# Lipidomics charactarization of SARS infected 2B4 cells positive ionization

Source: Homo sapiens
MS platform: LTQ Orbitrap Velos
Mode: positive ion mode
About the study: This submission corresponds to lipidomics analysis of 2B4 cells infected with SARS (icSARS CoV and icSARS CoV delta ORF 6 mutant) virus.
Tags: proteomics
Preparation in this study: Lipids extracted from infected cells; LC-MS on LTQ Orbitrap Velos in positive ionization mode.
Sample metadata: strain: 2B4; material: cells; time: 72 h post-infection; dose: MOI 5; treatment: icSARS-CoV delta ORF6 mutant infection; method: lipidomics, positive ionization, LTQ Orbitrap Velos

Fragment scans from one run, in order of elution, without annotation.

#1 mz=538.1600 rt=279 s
91.057,10
149.044,87
150.043,11
151.040,26
164.919,5
167.054,21
169.050,5
184.073,5
221.082,16
223.064,8
225.045,5
227.037,5
239.093,6
261.216,3
281.049,48
282.050,22
283.046,54
299.059,86
300.059,36
301.057,100
306.851,8
328.960,8
343.013,6
344.972,18
345.972,13
346.971,45
353.274,3
359.027,5
360.025,4
361.023,17
417.033,18
460.947,18
461.955,4
478.954,6
521.912,32
522.914,21

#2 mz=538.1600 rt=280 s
280.987,7
281.982,3
282.969,10
433.278,2
505.096,30
520.080,13
521.111,100
522.080,3
529.831,2

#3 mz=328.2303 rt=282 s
89.048,4
133.042,15
134.016,14
177.154,6
178.084,7
221.125,3
222.044,8
239.144,2
240.184,4
250.902,8
251.994,5
253.112,9
263.167,2
281.164,6
282.201,3
284.122,6
310.190,24
311.198,100
312.154,2

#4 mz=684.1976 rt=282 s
91.057,7
123.123,3
149.043,20
167.054,10
208.988,3
221.082,25
223.063,6
225.041,23
239.093,17
281.048,11
285.007,22
299.059,16
306.853,4
322.822,4
341.015,47
354.054,2
355.066,51
359.025,100
400.978,9
418.989,5
429.084,23
500.819,2
515.302,3
666.455,3

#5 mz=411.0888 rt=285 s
133.151,4
175.113,3
213.182,9
217.058,4
227.182,5
240.747,5
243.137,4
253.186,4
261.178,6
267.289,10
305.188,5
306.131,4
307.098,5
313.212,3
321.184,6
327.048,6
341.320,3
347.199,4
347.863,5
352.300,4
357.415,7
366.221,5
367.135,10
369.076,22
375.255,10
376.215,5
380.237,3
381.262,10
382.262,9
383.379,9
392.404,13
393.243,100
394.147,37
395.956,5
402.068,31
402.967,24

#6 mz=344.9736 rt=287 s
299.227,2
301.119,5
309.171,3
313.255,2
315.109,3
317.032,3
326.198,11
327.126,100
328.168,79
328.953,12
339.783,3

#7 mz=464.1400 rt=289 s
164.918,26
168.997,13
180.893,100
322.822,73
404.938,73
406.912,14

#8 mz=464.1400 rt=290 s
185.151,2
269.121,3
270.190,3
271.083,3
319.126,3
323.219,4
339.269,4
345.222,3
358.201,4
374.286,3
378.757,4
401.070,2
402.270,5
404.130,8
405.086,7
409.802,3
411.310,3
416.234,3
420.203,8
422.079,4
423.778,4
427.062,4
428.272,6
429.268,21
434.259,12
436.210,2
442.187,6
446.179,100
447.210,98
453.009,15
455.190,24
456.149,6
458.157,2
458.777,5

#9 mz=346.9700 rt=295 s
215.186,2
221.138,6
228.194,2
239.066,2
246.997,2
259.148,5
273.090,3
277.173,3
283.181,2
291.018,2
293.308,2
294.293,3
301.093,3
302.115,4
303.021,48
304.827,5
311.276,10
314.164,2
317.163,3
329.083,100
330.184,16
331.251,3
338.074,15

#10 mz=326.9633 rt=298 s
98.983,36
133.049,3
133.085,73
134.088,4
151.072,3
153.068,2
168.005,8
174.991,9
177.110,10
213.108,2
221.100,4
221.136,2
233.035,2
285.009,2
308.060,4
309.150,2
309.202,2
311.937,2
326.960,100

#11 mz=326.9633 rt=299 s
133.048,100
174.983,8
177.135,54
221.085,38
222.132,3
227.102,2
239.099,25
250.967,94
257.082,3
265.166,11
267.235,3
279.170,2
281.170,2
283.139,17
291.174,3
299.314,2
308.156,7
309.125,83
310.137,17
318.079,6
318.753,4

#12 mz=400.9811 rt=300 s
136.029,1
151.072,1
163.072,2
179.067,1
182.891,1
195.113,1
311.293,1
384.949,1
400.982,100

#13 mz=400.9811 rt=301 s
199.138,3
200.107,6
201.022,7
225.075,4
227.148,6
255.152,5
267.045,3
279.195,5
295.239,4
299.155,10
300.092,20
301.183,11
302.843,13
313.210,6
323.096,4
327.106,6
330.781,3
341.137,16
342.249,3
345.215,4
349.029,4
354.384,4
355.281,4
356.372,3
357.114,10
365.259,7
369.760,6
371.202,12
372.261,3
382.237,14
383.190,100
384.248,31
385.980,11
391.984,38
392.721,80
400.982,48

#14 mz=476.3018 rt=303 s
91.057,6
102.095,4
133.085,100
153.926,4
177.110,21
198.895,4
226.073,4
238.047,11
253.053,5
306.849,46
316.999,5
341.348,4
404.193,4
441.069,8

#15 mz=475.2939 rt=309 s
129.139,13
132.176,13
140.149,11
149.890,11
151.071,16
164.919,20
233.921,12
249.137,15
273.817,13
274.101,11
307.109,18
326.087,13
359.141,16
363.169,61
369.741,100
379.736,22
399.744,10
450.830,29
452.179,14
452.851,37
458.329,26

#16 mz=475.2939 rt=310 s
196.110,2
311.252,2
337.043,3
349.272,3
359.212,12
360.923,3
363.232,10
372.197,3
375.014,2
377.327,3
393.245,2
401.271,3
405.358,3
409.273,2
412.086,6
414.419,3
415.256,5
416.192,4
419.189,100
429.225,6
430.312,7
431.231,5
433.262,4
433.920,4
434.957,6
435.967,3
439.222,4
440.254,6
445.230,25
453.341,2
457.225,43
458.288,19
459.212,7
459.889,3
466.502,14
467.231,8

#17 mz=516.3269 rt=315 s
455.857,13
473.825,4
474.869,100
475.840,20
492.826,14
493.849,3
498.871,12
499.851,9

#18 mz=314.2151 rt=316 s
199.982,3
206.090,4
220.080,2
221.057,9
225.225,2
252.195,9
253.204,3
254.113,4
268.193,3
269.179,2
271.002,2
272.094,2
272.869,50
279.177,3
286.180,3
290.936,2
296.074,67
297.121,100
298.199,4
299.154,2
304.908,4
305.939,4

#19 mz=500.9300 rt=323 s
387.019,8
406.944,3
440.980,4
458.780,4
459.859,100
460.761,2
471.340,3
477.848,14
482.234,6
483.245,18
484.025,7
491.852,4
492.746,2

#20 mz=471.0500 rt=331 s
134.973,5
136.953,12
144.958,11
148.953,8
162.968,6
164.984,6
174.968,62
180.978,5
183.009,5
186.968,11
192.979,31
202.964,5
204.979,10
211.004,31
222.989,68
237.019,14
240.999,82
242.994,5
253.014,7
255.031,5
265.014,14
266.022,4
267.030,18
279.030,13
295.024,11
296.033,16
297.040,12
307.024,9
321.040,4
325.035,17
336.981,100
337.035,16
339.050,14
355.045,25
357.061,38
411.207,6

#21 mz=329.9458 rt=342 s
96.994,64
97.100,19
98.983,62
149.062,35
163.071,58
175.077,12
180.010,21
198.020,10
221.181,12
235.948,12
265.789,10
269.976,22
270.955,27
294.992,31
311.038,17
312.015,44
312.108,100

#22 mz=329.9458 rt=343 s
163.097,5
215.153,2
215.930,4
227.235,2
229.151,3
251.167,3
252.083,4
253.017,4
254.134,6
256.115,2
267.113,2
268.125,3
269.065,2
270.323,4
284.227,4
285.138,4
286.106,7
287.261,3
288.905,39
293.206,4
294.260,6
295.290,3
297.288,3
299.139,6
306.917,3
311.187,30
312.051,100
313.045,17
320.784,13

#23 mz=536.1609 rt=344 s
91.057,2
149.044,42
167.054,14
221.082,10
223.062,9
225.041,4
239.093,6
281.049,64
299.059,100
324.885,5
326.962,3
341.015,7
344.973,25
359.025,15
376.883,3
395.854,10
415.033,35
418.870,4
489.840,2
520.913,7

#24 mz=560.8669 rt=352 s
158.914,100
305.048,4
341.163,3
419.246,3
424.918,15
445.243,4
447.033,20
449.151,4
458.334,4
460.418,3
463.318,4
466.830,15
473.342,6
485.457,6
486.959,4
489.146,8
499.308,3
500.289,7
501.232,7
515.267,5
517.112,11
518.245,3
519.236,3
519.990,7
524.683,3
525.330,17
529.679,5
530.449,8
531.279,21
532.936,8
538.616,12
542.345,37
543.195,70
544.058,30
551.925,23
552.886,5

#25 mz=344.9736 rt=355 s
109.100,26
116.069,6
134.096,4
155.069,7
155.105,10
156.887,17
171.992,22
174.897,51
175.940,4
192.908,14
203.817,4
231.004,20
236.755,5
251.952,4
268.883,50
268.974,10
269.976,11
273.166,5
274.123,9
275.117,27
285.123,4
286.006,6
286.893,60
288.288,7
304.904,11
309.061,11
310.058,4
314.997,5
326.071,27
326.960,5
327.070,100
327.117,6
327.157,6
327.232,9
328.956,5
344.970,15

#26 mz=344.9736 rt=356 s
173.176,4
225.785,2
227.093,3
231.065,3
240.198,2
241.251,4
249.037,2
250.979,15
255.141,2
268.820,3
271.148,2
273.204,3
275.120,4
285.131,6
299.198,4
300.989,3
303.110,2
303.981,6
309.256,4
313.214,4
314.943,4
317.065,7
326.149,18
327.091,100
328.158,35
329.057,19
336.377,5

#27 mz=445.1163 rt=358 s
158.933,12
341.011,4
351.012,4
371.226,3
403.855,15
404.889,3
421.858,3
426.246,2
427.173,12
428.131,8
429.115,100
435.924,3
436.866,7

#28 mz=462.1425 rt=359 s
229.004,2
337.301,4
348.103,7
361.345,3
367.880,25
368.881,6
386.043,8
402.164,4
402.955,4
416.120,3
420.149,5
420.839,28
421.665,2
426.135,2
427.126,12
430.899,2
432.174,3
438.926,5
444.052,37
445.048,100
445.737,8
452.676,4
453.494,7

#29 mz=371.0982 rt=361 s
91.057,14
109.014,3
109.918,3
111.043,5
129.053,6
133.085,27
139.049,3
149.044,5
151.040,3
151.071,4
163.071,5
165.087,8
195.097,17
200.158,4
233.149,6
265.143,5
266.997,6
268.261,7
268.975,9
271.150,3
285.007,100
297.693,3
299.058,5
301.115,19
301.980,3
320.080,3
329.078,4
339.044,3
355.066,38
363.226,3
371.095,9

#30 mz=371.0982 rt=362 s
128.946,3
147.051,2
241.025,4
259.095,12
268.266,2
283.112,2
301.131,2
327.106,2
353.059,18
354.165,6
355.039,100
361.890,5
362.712,3

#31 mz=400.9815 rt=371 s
201.154,5
219.071,5
227.135,5
283.335,8
286.988,10
294.214,6
299.244,15
300.098,16
301.074,16
306.843,11
311.305,6
325.095,6
327.177,18
328.186,5
329.166,7
331.307,6
339.196,7
341.181,17
345.089,4
352.939,4
355.226,10
356.242,4
357.150,6
359.848,23
360.807,6
365.171,12
366.102,5
371.212,26
373.185,8
380.854,4
382.294,14
383.157,100
384.082,45
385.974,22
387.133,5
392.658,32

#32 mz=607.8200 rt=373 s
494.071,4
494.887,3
503.314,2
513.938,3
564.248,3
566.839,3
571.149,2
572.454,4
573.414,3
577.282,2
585.608,2
589.384,7
590.713,100
591.366,25
598.812,5

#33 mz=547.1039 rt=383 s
362.330,2
432.342,2
433.114,100
433.857,4
453.023,2
460.237,2
473.353,2
475.083,3
487.267,3
501.117,2
503.263,4
505.896,10
511.111,2
515.682,2
517.280,6
528.302,2
529.232,24
530.166,28
537.751,5
538.788,13

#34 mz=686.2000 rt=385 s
221.010,4
341.006,5
342.027,3
343.107,11
355.016,16
356.141,7
357.141,14
423.685,3
429.154,31
430.213,29
431.105,100
447.313,4
501.310,3
571.347,3
572.129,6
573.037,8
585.261,4
588.613,9
590.560,4
592.926,4
624.438,3
642.248,9
644.843,8
645.766,3
651.349,7
656.446,8
659.583,4
660.512,6
663.567,4
668.264,42
669.123,34
674.273,18
674.880,8
676.213,3
676.976,6
679.929,5

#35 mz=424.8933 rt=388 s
158.919,100
310.110,4
311.037,8
330.990,6
363.162,2
365.075,3
379.222,3
380.265,2
381.235,3
383.132,3
383.885,8
388.084,2
389.148,4
393.072,2
395.273,3
397.133,2
406.172,23
407.149,43
408.149,9
415.373,6
416.183,5

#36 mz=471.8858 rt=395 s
269.841,4
284.138,3
337.032,13
338.062,8
356.184,4
357.117,42
358.031,100
377.797,34
380.994,5
382.113,3
383.114,4
385.222,4
395.991,3
399.076,4
408.207,3
411.365,11
412.345,8
416.483,3
425.082,6
426.181,4
427.148,7
428.224,5
430.969,3
435.142,3
437.270,6
440.372,5
441.253,27
442.224,12
443.358,3
444.167,4
449.360,5
450.344,4
453.314,29
454.221,50
455.041,51
463.474,10

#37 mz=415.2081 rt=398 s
91.031,3
119.044,100
126.983,7
133.039,6
247.129,4
277.080,8
279.085,4
295.077,27
300.937,2
397.142,19
398.087,5
406.086,3

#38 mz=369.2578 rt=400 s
165.051,23
195.078,24
209.044,26
210.170,2
241.088,7
247.184,6
255.128,100
269.185,2
271.138,4
275.063,5
277.231,9
279.110,3
281.033,5
293.174,3
299.111,98
308.941,3
311.184,2
323.255,9
324.882,3
327.061,9
333.181,3
337.196,3
351.166,39
352.061,11
360.249,4

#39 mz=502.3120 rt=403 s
221.214,3
280.918,3
361.237,40
383.195,3
388.079,5
389.074,5
397.323,5
404.498,3
407.989,5
409.006,5
415.199,7
426.132,3
427.349,4
429.526,3
439.178,3
441.357,3
442.089,4
443.082,6
449.274,4
456.155,10
458.199,6
459.148,10
459.935,6
460.904,43
461.864,36
466.325,3
467.239,9
472.241,10
475.104,5
478.882,5
479.923,6
480.778,3
484.286,85
485.247,100
493.542,47
494.323,8

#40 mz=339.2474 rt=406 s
165.045,10
196.956,4
205.126,6
211.097,51
212.047,4
219.214,4
221.116,3
223.171,5
225.117,23
225.989,5
233.181,4
237.171,4
241.239,7
245.921,4
247.198,5
251.180,5
253.093,4
255.105,9
267.134,7
268.306,5
269.159,86
279.168,19
283.130,3
293.268,12
294.219,4
295.140,7
296.072,4
297.178,9
303.212,17
304.327,6
311.130,8
321.189,100
322.228,40
323.219,7
329.768,6
331.183,3
